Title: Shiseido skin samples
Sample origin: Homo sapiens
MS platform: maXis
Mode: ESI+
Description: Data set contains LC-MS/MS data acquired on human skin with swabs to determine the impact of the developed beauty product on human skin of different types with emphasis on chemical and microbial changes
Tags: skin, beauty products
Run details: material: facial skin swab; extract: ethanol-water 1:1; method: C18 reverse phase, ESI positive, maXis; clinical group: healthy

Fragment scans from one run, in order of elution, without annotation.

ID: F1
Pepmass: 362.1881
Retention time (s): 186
质荷比,相对强度 [%]
89.0620,6
133.0842,10
177.1145,4
207.0636,4
232.1311,6
245.0688,4
351.7117,3
352.7061,4
359.6746,6
362.1915,100
END

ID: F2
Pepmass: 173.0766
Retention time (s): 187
质荷比,相对强度 [%]
106.9612,11
114.0460,15
131.9301,10
135.0545,2
153.0932,9
154.9640,11
173.0774,100
END

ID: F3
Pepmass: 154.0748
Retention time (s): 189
质荷比,相对强度 [%]
96.0333,36
112.9787,21
113.9622,10
115.0095,14
121.0264,17
126.0747,20
131.0096,22
144.0298,24
147.9867,25
154.0744,100
END

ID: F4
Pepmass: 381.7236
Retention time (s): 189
质荷比,相对强度 [%]
89.0602,100
133.0859,70
166.0900,35
177.1104,30
188.1010,22
218.1017,25
221.1399,20
240.1066,37
373.2141,73
373.7190,23
END

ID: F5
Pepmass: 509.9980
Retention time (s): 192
质荷比,相对强度 [%]
133.0862,22
248.2104,24
395.0161,30
414.1847,27
434.7583,24
445.9905,28
498.4914,100
507.0653,25
507.4930,88
507.9905,24
END

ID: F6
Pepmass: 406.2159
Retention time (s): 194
质荷比,相对强度 [%]
87.0435,7
177.1105,14
227.0571,7
236.1274,6
254.1417,7
292.9042,10
345.1057,6
360.6848,9
403.7079,12
406.2169,100
END

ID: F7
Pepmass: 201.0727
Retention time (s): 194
质荷比,相对强度 [%]
140.9575,7
155.9722,10
156.1447,8
167.0049,4
182.9775,8
183.0336,9
183.1481,29
184.0433,7
201.0715,100
END

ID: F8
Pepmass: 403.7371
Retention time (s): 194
质荷比,相对强度 [%]
89.0611,100
89.0775,34
133.0883,96
164.1008,65
166.0873,46
177.1105,77
219.0475,35
307.1551,29
395.2341,40
395.7263,42
END

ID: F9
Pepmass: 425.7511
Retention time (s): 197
质荷比,相对强度 [%]
87.0448,23
89.0639,31
133.0871,100
161.0554,14
177.1099,19
189.0413,17
403.2050,18
404.8876,17
417.2503,22
417.7289,25
END

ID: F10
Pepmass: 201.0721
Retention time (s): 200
质荷比,相对强度 [%]
91.0538,3
111.0219,15
180.0651,12
181.0598,10
184.9707,6
201.0735,100
END

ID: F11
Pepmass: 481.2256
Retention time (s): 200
质荷比,相对强度 [%]
87.0434,78
265.1076,89
345.1584,81
428.1932,81
447.2311,75
450.2445,100
458.2280,100
458.7417,99
464.8792,95
478.5510,94
END

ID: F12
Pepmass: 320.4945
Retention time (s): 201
质荷比,相对强度 [%]
133.0865,53
174.0695,90
183.0791,46
189.0462,72
190.0536,41
233.0701,100
240.1055,65
251.0780,45
277.0968,49
278.1011,44
END

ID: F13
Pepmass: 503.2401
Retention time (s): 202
质荷比,相对强度 [%]
207.0530,17
233.0710,23
251.0788,22
277.0949,31
306.1483,16
469.2504,24
469.7518,20
472.2596,21
480.2412,100
480.7473,28
END

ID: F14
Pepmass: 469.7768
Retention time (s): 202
质荷比,相对强度 [%]
89.0602,100
133.0856,81
177.1116,92
210.1177,30
221.1421,24
417.2394,23
447.2329,23
450.7764,22
461.2642,94
461.7537,34
END

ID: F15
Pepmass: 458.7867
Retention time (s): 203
质荷比,相对强度 [%]
89.0591,80
131.0788,16
133.0885,90
166.0891,25
177.1129,100
188.1002,25
232.1271,20
254.1420,30
327.2018,32
338.9318,23
END

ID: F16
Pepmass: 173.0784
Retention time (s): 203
质荷比,相对强度 [%]
116.9688,8
152.0903,9
154.0763,15
155.0119,2
156.9635,7
173.0783,100
END

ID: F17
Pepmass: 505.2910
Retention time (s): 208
质荷比,相对强度 [%]
89.0622,74
133.0883,100
144.0769,26
166.0924,28
283.1670,29
287.1562,27
290.9159,25
393.8961,25
400.9717,27
487.2569,29
END

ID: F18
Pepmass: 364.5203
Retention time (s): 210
质荷比,相对强度 [%]
89.0626,100
174.0782,48
177.1124,100
188.1004,40
207.0499,46
218.0978,56
221.1389,42
233.0724,57
263.1259,45
357.2006,41
END

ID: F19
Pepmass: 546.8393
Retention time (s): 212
质荷比,相对强度 [%]
89.0612,28
133.0857,100
177.1161,40
221.1362,39
232.1232,25
239.1486,23
287.2305,20
309.1861,26
327.1938,23
545.2811,27
END

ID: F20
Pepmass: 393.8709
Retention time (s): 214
质荷比,相对强度 [%]
89.0599,36
124.0804,16
133.0839,69
134.0843,12
177.1137,40
189.0473,18
221.1404,32
233.0721,13
239.1451,16
393.8722,100
END

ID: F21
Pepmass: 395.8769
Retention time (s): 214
质荷比,相对强度 [%]
89.0585,60
117.0907,18
124.0790,18
133.0874,100
166.0877,16
177.1109,62
234.0768,15
393.8691,72
394.2022,71
395.8759,30
END

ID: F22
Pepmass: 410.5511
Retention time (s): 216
质荷比,相对强度 [%]
89.0603,34
133.0827,25
177.1119,23
196.0851,15
218.1007,25
221.1361,28
233.0659,18
240.1109,19
283.1746,21
408.8845,100
END

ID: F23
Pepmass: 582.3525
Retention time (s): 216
质荷比,相对强度 [%]
89.0584,14
131.0664,14
133.0845,100
177.1146,23
199.1214,18
208.1293,10
221.1346,21
283.1694,16
287.1780,10
574.0490,13
END

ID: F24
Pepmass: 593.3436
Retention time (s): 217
质荷比,相对强度 [%]
124.0686,20
133.0850,100
177.1116,31
188.1061,21
188.1286,23
232.1253,19
254.1538,16
276.1532,20
520.7922,20
533.2853,19
END

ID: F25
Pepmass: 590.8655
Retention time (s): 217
质荷比,相对强度 [%]
133.0868,100
133.1059,27
210.1145,39
254.1370,31
265.1579,30
283.1715,28
340.8042,29
440.8571,29
557.9323,30
588.3162,33
END

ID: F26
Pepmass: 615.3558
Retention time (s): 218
质荷比,相对强度 [%]
89.0591,18
133.0868,100
177.1119,37
210.1167,8
221.1405,24
254.1396,24
276.1542,13
371.2304,11
613.3730,9
615.3577,11
END

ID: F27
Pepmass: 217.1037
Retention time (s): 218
质荷比,相对强度 [%]
105.0349,8
157.0848,10
191.0596,11
217.1026,100
END

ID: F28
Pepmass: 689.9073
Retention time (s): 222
质荷比,相对强度 [%]
133.0856,53
177.1104,31
283.1766,16
331.1732,12
639.3535,11
681.4052,22
681.8796,13
682.4269,10
687.4237,13
689.9103,100
END

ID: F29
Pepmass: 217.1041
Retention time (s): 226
质荷比,相对强度 [%]
158.0949,2
161.9980,3
191.0576,3
209.0688,3
212.9625,2
217.1024,100
END

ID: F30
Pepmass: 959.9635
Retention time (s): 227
质荷比,相对强度 [%]
157.0830,26
449.9146,39
521.2118,23
590.7495,23
640.2075,27
693.8299,26
825.9700,31
868.5693,23
893.4109,30
959.9619,100
END

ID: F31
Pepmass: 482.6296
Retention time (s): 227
质荷比,相对强度 [%]
89.0601,30
133.0843,100
177.1127,32
199.1170,19
221.1382,37
239.9202,18
283.1743,18
325.3072,17
350.8748,19
443.8058,18
END

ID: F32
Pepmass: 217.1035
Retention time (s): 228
质荷比,相对强度 [%]
157.0805,12
157.9564,4
158.0830,5
189.0459,4
190.1858,1
207.0330,3
217.1034,100
END

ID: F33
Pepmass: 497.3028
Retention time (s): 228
质荷比,相对强度 [%]
89.0594,100
105.0343,33
133.0906,52
201.0306,31
221.1480,44
243.1472,57
350.9815,30
398.8592,31
412.9375,37
448.3207,33
END

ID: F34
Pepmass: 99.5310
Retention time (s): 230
质荷比,相对强度 [%]
82.0166,60
88.0230,100
97.0288,62
END

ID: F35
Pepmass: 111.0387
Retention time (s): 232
质荷比,相对强度 [%]
79.0197,30
87.0083,37
88.0226,100
97.0288,61
98.9855,22
99.0126,57
102.0340,32
108.9576,34
END

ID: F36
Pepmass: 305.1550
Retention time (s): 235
质荷比,相对强度 [%]
155.0170,9
188.9480,12
209.0690,18
211.0673,7
264.8698,9
276.1641,4
285.2760,4
293.0897,5
303.1804,7
305.1553,100
END

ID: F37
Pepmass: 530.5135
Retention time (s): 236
质荷比,相对强度 [%]
89.0601,75
133.0820,79
175.0959,52
177.1122,77
266.1677,46
275.0522,48
469.2757,46
498.4905,47
507.4996,100
521.7376,50
END

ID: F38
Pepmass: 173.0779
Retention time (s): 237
质荷比,相对强度 [%]
106.9634,10
110.0386,12
124.9753,13
136.9988,10
164.1076,10
167.9510,8
173.0780,100
END

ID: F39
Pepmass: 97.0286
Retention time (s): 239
质荷比,相对强度 [%]
97.0061,100
END

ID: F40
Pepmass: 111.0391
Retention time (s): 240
质荷比,相对强度 [%]
88.0340,11
95.0215,98
96.0119,21
97.0312,77
99.0107,100
END

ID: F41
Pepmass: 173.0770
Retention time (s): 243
质荷比,相对强度 [%]
84.9577,10
120.9570,9
131.9306,6
138.9633,10
156.9723,12
173.0806,100
END

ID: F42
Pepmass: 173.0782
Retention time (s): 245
质荷比,相对强度 [%]
105.0345,12
133.0541,10
140.1828,2
148.0511,10
173.0776,100
END

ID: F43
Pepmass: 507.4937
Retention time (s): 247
质荷比,相对强度 [%]
96.0117,32
153.0077,30
321.6564,26
350.8713,26
418.8649,25
480.4802,32
480.5089,31
498.4928,85
498.9882,34
507.4954,100
END

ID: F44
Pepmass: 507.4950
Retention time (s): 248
质荷比,相对强度 [%]
207.0491,40
282.9833,27
341.3802,32
341.9256,32
364.1812,34
401.0171,37
461.3593,36
480.5761,28
498.4854,29
507.4990,100
END

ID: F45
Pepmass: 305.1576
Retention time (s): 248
质荷比,相对强度 [%]
173.0521,17
178.9479,15
187.1447,11
189.1155,12
192.0580,7
229.9164,16
254.8689,17
303.1740,10
303.2921,19
305.1534,100
END

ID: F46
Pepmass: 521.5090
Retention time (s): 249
质荷比,相对强度 [%]
229.9228,37
252.9322,32
365.1556,29
498.4827,44
499.1196,33
505.3387,30
507.5027,100
508.0125,34
510.5133,33
516.7373,49
END

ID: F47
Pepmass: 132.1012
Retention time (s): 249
质荷比,相对强度 [%]
86.0980,79
113.9596,39
132.0993,100
END

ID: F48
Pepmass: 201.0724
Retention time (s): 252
质荷比,相对强度 [%]
112.9519,8
158.9754,14
176.9797,6
184.9847,12
201.0711,100
END

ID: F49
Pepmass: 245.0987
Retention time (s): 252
质荷比,相对强度 [%]
109.0981,7
201.9373,5
227.0246,11
227.9950,8
232.9916,9
234.9490,10
245.0992,100
END

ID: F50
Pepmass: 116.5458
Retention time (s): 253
质荷比,相对强度 [%]
79.4532,26
82.0302,100
END

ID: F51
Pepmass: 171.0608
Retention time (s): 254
质荷比,相对强度 [%]
91.0564,21
97.0658,21
123.1213,12
127.1522,11
167.0244,11
171.0623,100
END

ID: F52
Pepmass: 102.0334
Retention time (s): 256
质荷比,相对强度 [%]
84.9594,100
90.5354,10
99.6907,21
END

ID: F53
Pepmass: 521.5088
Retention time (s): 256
质荷比,相对强度 [%]
395.4805,20
443.5195,29
449.2704,20
488.8185,30
498.4876,49
498.9824,40
507.5048,100
508.0014,58
516.5019,25
518.9996,22
END

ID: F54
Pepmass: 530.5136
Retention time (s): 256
质荷比,相对强度 [%]
99.0428,29
185.1288,36
233.0750,38
423.7370,30
428.8178,30
498.4925,37
507.5002,100
510.4959,29
519.5176,47
521.8260,43
END

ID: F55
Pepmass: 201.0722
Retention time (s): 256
质荷比,相对强度 [%]
165.1367,6
182.9757,10
183.1511,6
184.9656,10
188.9712,8
197.0350,8
201.0736,100
END

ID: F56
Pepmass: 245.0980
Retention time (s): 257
质荷比,相对强度 [%]
83.0210,21
198.0749,7
227.0400,13
227.9382,8
243.2910,10
245.0973,100
END

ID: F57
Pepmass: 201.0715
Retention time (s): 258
质荷比,相对强度 [%]
141.1501,2
164.9646,7
183.1460,7
201.0716,100
END

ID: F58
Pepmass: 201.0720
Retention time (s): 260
质荷比,相对强度 [%]
131.1123,3
138.0880,13
178.9959,3
184.9844,11
199.0575,13
201.0717,100
END

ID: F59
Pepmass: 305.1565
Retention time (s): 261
质荷比,相对强度 [%]
124.1198,11
183.8994,11
187.0972,7
189.0484,10
191.0574,9
202.1019,9
277.9209,11
286.0084,8
287.0365,22
305.1561,100
END

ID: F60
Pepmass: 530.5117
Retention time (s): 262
质荷比,相对强度 [%]
332.0206,34
428.8362,37
496.8922,42
498.4974,78
498.9936,62
499.2896,31
504.5198,34
507.4859,100
511.5221,36
512.9307,40
END

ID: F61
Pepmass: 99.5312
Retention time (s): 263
质荷比,相对强度 [%]
79.0230,38
88.0228,100
97.0263,34
END

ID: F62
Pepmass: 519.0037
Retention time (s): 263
质荷比,相对强度 [%]
224.8810,17
427.1897,15
439.8371,15
451.4961,17
493.4796,22
498.4978,31
499.4837,17
507.4998,100
507.9889,18
516.5097,17
END

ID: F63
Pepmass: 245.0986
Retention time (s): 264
质荷比,相对强度 [%]
112.8824,17
144.1183,17
191.0214,63
227.1980,100
235.0802,69
END

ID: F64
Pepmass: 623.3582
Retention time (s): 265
质荷比,相对强度 [%]
230.9229,9
345.8974,9
387.1537,9
393.9622,9
447.8153,11
453.3366,15
487.2503,11
500.0468,9
548.7662,9
623.3625,100
END

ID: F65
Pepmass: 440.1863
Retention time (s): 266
质荷比,相对强度 [%]
156.0822,16
158.9917,16
189.0097,20
233.1995,16
251.0060,18
311.0320,14
407.3253,16
427.0393,19
431.1798,23
440.1862,100
END

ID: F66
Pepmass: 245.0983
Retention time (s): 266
质荷比,相对强度 [%]
79.1113,3
134.9415,13
160.9378,14
168.8596,3
222.9733,14
228.9998,11
245.0962,100
END

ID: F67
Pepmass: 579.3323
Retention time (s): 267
质荷比,相对强度 [%]
359.8696,9
398.8672,10
405.8437,9
406.7755,12
421.7763,9
435.2196,19
480.0983,10
502.8073,8
545.2748,9
579.3344,100
END

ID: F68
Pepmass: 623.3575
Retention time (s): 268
质荷比,相对强度 [%]
103.0747,4
265.9514,4
275.8499,4
360.9050,4
479.2516,4
485.3463,4
589.5942,4
617.2743,4
618.6570,4
623.3624,100
END

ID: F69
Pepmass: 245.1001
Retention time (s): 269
质荷比,相对强度 [%]
95.1074,10
149.0104,10
173.0199,7
177.0355,13
181.9860,11
191.0582,8
209.0748,8
213.8779,3
229.0735,9
245.0975,100
END

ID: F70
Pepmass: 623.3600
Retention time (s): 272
质荷比,相对强度 [%]
95.0897,5
147.1022,7
290.8998,5
396.1333,6
460.2999,5
487.4504,6
532.5212,5
614.3545,6
621.3634,7
623.3589,100
END

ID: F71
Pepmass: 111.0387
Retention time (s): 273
质荷比,相对强度 [%]
74.9735,41
88.0247,61
91.0276,67
99.0142,100
END

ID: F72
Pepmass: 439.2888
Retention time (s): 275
质荷比,相对强度 [%]
145.0853,7
171.1388,100
171.1756,6
172.1413,17
249.0822,5
301.9081,4
303.1292,4
312.8376,4
334.2278,4
439.2898,10
END

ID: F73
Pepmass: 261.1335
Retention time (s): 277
质荷比,相对强度 [%]
154.0609,4
171.0315,4
171.1367,17
176.0687,3
181.0418,4
189.0456,3
198.0814,13
199.0803,3
219.0502,6
261.1326,100
END

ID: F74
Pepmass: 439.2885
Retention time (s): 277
质荷比,相对强度 [%]
171.1375,100
172.1409,11
189.1168,4
439.2948,12
END

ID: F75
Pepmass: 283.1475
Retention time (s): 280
质荷比,相对强度 [%]
171.1378,11
198.0807,9
207.0578,7
219.0910,6
220.0941,21
237.0660,7
240.2352,7
263.0837,12
281.0923,7
283.1485,100
END

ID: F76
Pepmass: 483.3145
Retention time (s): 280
质荷比,相对强度 [%]
133.0849,11
145.0865,11
171.1376,100
172.1411,15
189.1095,4
195.1178,4
289.2013,4
335.2333,3
377.2513,3
483.3132,17
END

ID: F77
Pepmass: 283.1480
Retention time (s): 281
质荷比,相对强度 [%]
171.1364,32
181.0403,3
189.0413,5
211.0880,5
219.0567,9
220.0966,23
233.0785,3
237.0651,4
263.0823,12
283.1457,100
END

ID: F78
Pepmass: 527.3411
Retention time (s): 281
质荷比,相对强度 [%]
133.0858,10
145.0866,7
171.1373,100
172.1403,12
189.1130,6
195.1241,3
527.3426,29
END

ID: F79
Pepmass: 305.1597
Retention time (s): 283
质荷比,相对强度 [%]
171.1381,8
172.1495,2
175.0300,3
211.0878,4
219.0520,5
242.1074,14
251.0771,2
262.9091,2
263.0765,7
305.1604,100
END

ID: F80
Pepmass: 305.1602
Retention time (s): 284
质荷比,相对强度 [%]
171.1386,26
189.0813,6
191.0618,4
211.0958,4
233.0713,4
233.1041,14
237.0637,5
242.1110,14
263.0786,12
305.1600,100
END

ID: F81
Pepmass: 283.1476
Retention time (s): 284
质荷比,相对强度 [%]
145.0496,13
167.0666,8
171.1371,32
189.0759,14
219.0527,11
220.0953,37
245.0702,6
263.0780,14
264.0841,5
283.1475,100
END

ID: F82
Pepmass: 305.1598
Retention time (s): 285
质荷比,相对强度 [%]
171.1384,22
172.1440,5
189.0412,5
189.0748,7
211.0902,9
242.1107,6
263.0781,8
264.0790,4
281.0906,6
305.1609,100
END

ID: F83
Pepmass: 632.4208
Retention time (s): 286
质荷比,相对强度 [%]
133.0852,13
171.1378,100
172.1411,7
177.1053,6
259.1851,5
615.3923,45
616.4034,17
617.3971,7
617.4379,3
632.4222,91
END

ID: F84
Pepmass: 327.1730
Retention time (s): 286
质荷比,相对强度 [%]
171.1376,18
189.0419,4
189.0777,5
198.0849,4
211.0889,4
219.0517,4
233.1064,6
264.1247,7
305.1590,5
327.1742,100
END

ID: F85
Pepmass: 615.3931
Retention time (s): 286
质荷比,相对强度 [%]
89.0585,7
133.0872,14
171.1381,100
172.1398,9
175.0967,4
177.1086,4
189.1096,4
333.2234,4
549.3319,6
615.3996,39
END

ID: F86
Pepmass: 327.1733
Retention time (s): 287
质荷比,相对强度 [%]
167.0609,8
171.1387,8
189.0760,20
211.0879,18
220.0932,7
233.0724,5
255.1194,6
263.0741,7
307.1044,7
327.1736,100
END

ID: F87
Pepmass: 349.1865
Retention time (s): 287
质荷比,相对强度 [%]
167.0655,10
171.1374,14
189.0427,3
198.0764,4
233.1054,12
263.0854,3
289.0912,5
307.1140,8
311.1258,4
349.1874,100
END

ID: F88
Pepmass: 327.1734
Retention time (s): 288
质荷比,相对强度 [%]
145.0178,6
152.0570,5
167.0681,6
171.1365,16
172.1607,4
219.0508,5
227.0885,4
255.1104,6
308.9082,4
327.1729,100
END

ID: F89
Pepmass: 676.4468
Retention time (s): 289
质荷比,相对强度 [%]
133.0849,18
145.0834,15
171.1381,71
171.1678,10
173.1391,8
234.1434,10
265.1575,10
659.4147,54
660.4186,13
676.4453,100
END

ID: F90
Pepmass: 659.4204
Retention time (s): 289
质荷比,相对强度 [%]
133.0861,9
171.1395,100
172.1402,33
177.1119,15
189.1167,18
221.1373,10
239.1643,9
332.8402,10
365.2587,10
659.4178,85
END

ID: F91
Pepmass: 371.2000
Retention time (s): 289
质荷比,相对强度 [%]
127.1129,8
152.0571,8
171.1385,21
233.0988,13
255.1131,8
277.1293,9
281.0899,6
299.1422,14
368.8745,6
371.2004,100
END

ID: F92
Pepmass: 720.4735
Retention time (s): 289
质荷比,相对强度 [%]
101.0631,8
171.1378,97
177.1085,9
388.7783,6
393.2275,6
429.3501,6
656.0245,7
703.4353,34
704.4509,11
720.4764,100
END

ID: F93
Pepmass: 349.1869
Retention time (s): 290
质荷比,相对强度 [%]
171.1349,8
189.0751,12
211.0902,8
233.1077,11
250.1502,8
251.8569,7
286.1350,8
308.9016,9
336.8985,7
349.1857,100
END

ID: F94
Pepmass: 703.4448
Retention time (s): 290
质荷比,相对强度 [%]
171.1373,83
234.1371,15
394.3155,16
485.0203,14
493.1639,16
551.2883,16
554.8162,18
565.7752,24
597.3176,14
703.4472,100
END

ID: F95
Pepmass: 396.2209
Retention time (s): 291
质荷比,相对强度 [%]
103.0764,40
171.1396,100
219.0504,68
282.0131,40
283.8891,55
334.8614,64
338.8846,60
375.8607,49
389.0038,42
394.2203,77
END

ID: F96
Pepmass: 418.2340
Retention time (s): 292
质荷比,相对强度 [%]
128.1145,52
172.1456,100
306.3518,64
338.8403,51
355.3483,63
360.1930,66
360.8714,53
368.8872,64
378.9426,43
415.7319,44
END

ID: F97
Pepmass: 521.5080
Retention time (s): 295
质荷比,相对强度 [%]
123.1264,12
150.9638,12
442.9323,10
489.4703,11
498.4877,36
498.9945,12
507.4973,100
508.0112,20
516.4979,17
518.9966,11
END

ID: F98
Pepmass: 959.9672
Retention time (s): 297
质荷比,相对强度 [%]
193.1149,11
267.0751,13
398.7697,13
529.7599,9
619.8743,10
664.1631,9
803.4379,10
828.1254,10
863.2914,9
959.9653,100
END

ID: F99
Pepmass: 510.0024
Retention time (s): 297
质荷比,相对强度 [%]
95.0017,11
171.1394,16
247.9331,11
410.0218,10
439.8017,11
498.4838,48
498.5583,10
498.9937,32
507.4987,100
507.9997,22
END

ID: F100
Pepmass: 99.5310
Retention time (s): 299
质荷比,相对强度 [%]
79.0200,53
88.0220,10
99.5304,100
END

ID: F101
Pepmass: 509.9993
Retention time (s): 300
质荷比,相对强度 [%]
229.9248,14
236.9494,13
292.9109,19
314.8517,13
404.2379,14
471.8583,16
493.8121,14
498.4906,21
500.0136,16
507.4951,100
END

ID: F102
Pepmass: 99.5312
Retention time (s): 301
质荷比,相对强度 [%]
88.0248,100
91.0271,30
97.0253,33
END

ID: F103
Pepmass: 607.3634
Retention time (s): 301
质荷比,相对强度 [%]
247.0607,7
352.9961,6
421.9423,7
423.9453,5
444.7953,5
461.8075,6
525.2592,7
573.8194,6
605.3757,5
607.3668,100
END

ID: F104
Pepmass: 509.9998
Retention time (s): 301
质荷比,相对强度 [%]
171.1325,37
250.9069,34
389.8510,31
435.7999,29
461.0042,29
486.3027,28
498.4972,100
507.4964,78
507.8065,28
507.9962,66
END

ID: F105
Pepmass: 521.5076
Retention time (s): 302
质荷比,相对强度 [%]
89.0531,13
138.1261,13
158.0879,16
339.9402,17
370.8286,15
395.4830,14
498.4996,25
507.4928,100
507.9931,18
519.3111,46
END

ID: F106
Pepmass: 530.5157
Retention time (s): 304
质荷比,相对强度 [%]
101.0589,28
103.0717,32
117.0907,68
221.1418,43
492.2859,32
498.4930,67
507.4976,100
519.4873,28
524.3851,28
528.3056,39
END

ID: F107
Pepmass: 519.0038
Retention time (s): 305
质荷比,相对强度 [%]
89.0615,17
133.0890,18
147.1046,14
321.9192,19
430.2414,14
451.9801,15
507.4982,100
507.9984,14
516.5248,16
519.0020,26
END

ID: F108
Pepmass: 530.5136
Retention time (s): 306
质荷比,相对强度 [%]
103.0749,69
253.9001,53
395.4828,40
428.8520,41
451.7401,40
473.7875,45
498.4866,47
507.4914,100
511.2950,37
519.0084,53
END

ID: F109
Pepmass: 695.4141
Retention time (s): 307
质荷比,相对强度 [%]
156.0842,4
252.0777,3
287.2071,4
298.1032,5
386.0187,4
474.7919,3
475.3289,3
505.8053,3
612.7253,3
695.4188,100
END

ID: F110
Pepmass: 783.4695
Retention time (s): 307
质荷比,相对强度 [%]
141.0926,8
251.0779,9
305.0266,7
348.2111,7
457.1684,8
611.3307,7
672.2193,6
689.0500,6
691.6811,8
783.4653,100
END

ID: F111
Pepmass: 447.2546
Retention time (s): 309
质荷比,相对强度 [%]
167.0283,27
189.0353,24
199.1672,63
245.1006,27
255.1733,34
297.0108,25
411.8251,27
437.8257,36
445.2702,100
447.2566,80
END

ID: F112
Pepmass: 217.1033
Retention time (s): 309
质荷比,相对强度 [%]
157.0848,12
170.9618,13
181.9866,10
199.1837,9
217.1041,100
END

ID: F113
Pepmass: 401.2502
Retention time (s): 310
质荷比,相对强度 [%]
155.1395,3
175.0268,2
189.0729,3
268.1148,4
290.1700,2
317.1585,2
325.1735,3
341.0396,2
374.8596,4
401.2498,100
END

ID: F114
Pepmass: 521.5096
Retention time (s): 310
质荷比,相对强度 [%]
171.1349,19
439.3338,17
444.3559,16
446.8511,17
493.5255,16
498.4987,65
498.9905,22
500.4550,16
507.4998,100
507.9943,22
END

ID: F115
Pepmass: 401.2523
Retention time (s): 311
质荷比,相对强度 [%]
196.0811,9
199.1675,28
207.1214,9
270.9220,8
314.0555,8
342.2413,8
345.1751,8
348.9691,9
381.3613,11
401.2501,100
END

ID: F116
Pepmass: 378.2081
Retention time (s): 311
质荷比,相对强度 [%]
182.0643,24
199.1711,39
204.0788,27
219.0550,20
237.0838,21
263.0793,20
293.1206,21
314.8464,21
327.9522,28
378.2092,100
END

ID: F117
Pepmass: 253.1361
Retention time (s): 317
质荷比,相对强度 [%]
154.0561,46
163.0358,11
175.0268,10
176.0686,64
221.8989,11
231.1335,10
232.9354,10
234.9517,29
236.9404,10
253.1379,100
END

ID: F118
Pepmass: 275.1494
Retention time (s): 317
质荷比,相对强度 [%]
175.0273,8
176.0675,12
189.0471,10
189.0762,7
198.0832,51
199.1690,35
207.0536,7
219.0512,9
263.0800,21
275.1489,100
END
